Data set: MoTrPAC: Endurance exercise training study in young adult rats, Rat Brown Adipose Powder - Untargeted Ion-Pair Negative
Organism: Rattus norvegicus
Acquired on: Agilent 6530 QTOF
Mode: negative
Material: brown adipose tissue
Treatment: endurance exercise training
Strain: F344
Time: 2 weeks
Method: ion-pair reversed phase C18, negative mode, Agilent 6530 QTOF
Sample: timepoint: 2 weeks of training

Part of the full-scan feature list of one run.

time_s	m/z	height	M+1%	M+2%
645	1061.065	4.1e3	34	14
646	621.038	6.9e3	26	-
648	638.031	4.9e3	-	-
648	504.944	4.6e3	-	-
650	804.911	2.7e3	-	-
651	634.931	5.8e3	-	-
651	719.908	4.2e3	-	-
651	804.884	2.7e3	-	-
651	697.925	2.3e3	-	-
651	417.120	2.1e3	-	-
653	766.064	8.6e3	27	-
653	1100.909	4.1e3	-	-
653	776.107	2.6e3	-	-
653	1122.896	2.4e3	-	-
653	1011.939	2.3e3	-	-
653	626.903	2.1e3	-	-
654	624.905	4.8e3	-	-
654	217.004	2.3e3	-	-
655	628.913	5.0e3	-	-
655	1094.896	4.0e3	38	15
655	529.975	2.5e3	36	-
655	1090.885	2.3e3	44	61
656	1072.913	8.9e3	-	-
656	989.958	3.0e3	-	-
656	587.979	2.6e3	33	27
656	1028.983	2.2e3	-	-
657	1068.904	8.4e3	34	55
657	561.908	5.9e3	23	49
657	1042.949	4.0e3	22	-
657	1028.002	3.7e3	-	-
657	1045.955	3.0e3	-	-
657	623.924	2.5e3	-	-
657	697.155	2.2e3	30	-
657	524.965	2.1e3	-	-
658	621.922	5.8e3	-	-
658	771.948	3.5e3	-	-
658	625.940	3.1e3	-	-
658	532.443	2.5e3	-	-
658	1035.466	2.1e3	-	-
659	558.900	1.0e4	24	10
659	652.046	9.1e3	18	-
659	521.008	8.0e3	-	-
659	1073.916	3.2e3	43	-
659	835.041	2.2e3	36	-
659	1088.882	2.2e3	40	-
660	528.974	9.8e3	-	-
660	739.202	4.6e3	44	-
660	590.957	4.1e3	-	-
661	621.900	8.1e3	19	-
661	549.952	3.4e3	-	-
662	1078.929	8.9e3	29	15
662	1087.878	5.6e3	-	-
662	748.116	4.6e3	40	-
662	643.880	3.2e3	-	-
663	1100.911	4.8e3	25	-
663	1122.894	3.1e3	-	-
664	634.930	7.9e3	17	-
664	719.908	5.9e3	22	10
665	804.885	4.8e3	-	-
665	697.925	3.2e3	-	-
665	824.181	3.0e3	-	-
666	889.863	3.2e3	-	-
667	974.840	2.9e3	19	-
668	462.192	3.8e3	27	-
670	486.877	3.6e3	-	-
670	316.921	2.9e3	-	-
670	749.925	2.8e3	65	29
670	741.809	2.4e3	-	-
671	187.007	2.8e3	-	-
672	194.989	6.2e3	-	-
672	99.926	2.3e3	-	-
672	178.977	2.3e3	-	-
673	115.921	8.1e3	-	-
673	100.934	7.1e3	-	-
673	395.149	5.8e3	29	-
673	161.914	4.2e3	-	-
673	126.988	3.6e3	-	-
673	241.011	3.6e3	-	-
673	401.899	3.2e3	-	-
673	823.117	2.6e3	46	-
673	656.832	2.4e3	-	-
673	826.788	2.4e3	-	-
673	822.126	2.3e3	-	-
673	379.297	2.2e3	-	-
674	800.145	8.1e3	32	-
674	116.928	4.1e3	-	-
674	571.854	3.9e3	-	-
674	951.137	3.0e3	87	39
674	162.982	2.5e3	-	-
674	125.983	2.4e3	-	-
674	792.174	2.4e3	33	-
674	231.943	2.1e3	-	-
675	1146.068	6.9e3	44	24
675	133.924	2.3e3	-	-
675	945.134	2.1e3	51	-
675	1042.220	2.1e3	34	-
676	63.993	5.1e3	-	-
676	62.989	4.9e3	-	-
677	226.995	4.8e3	-	-
677	1122.096	2.2e3	-	-
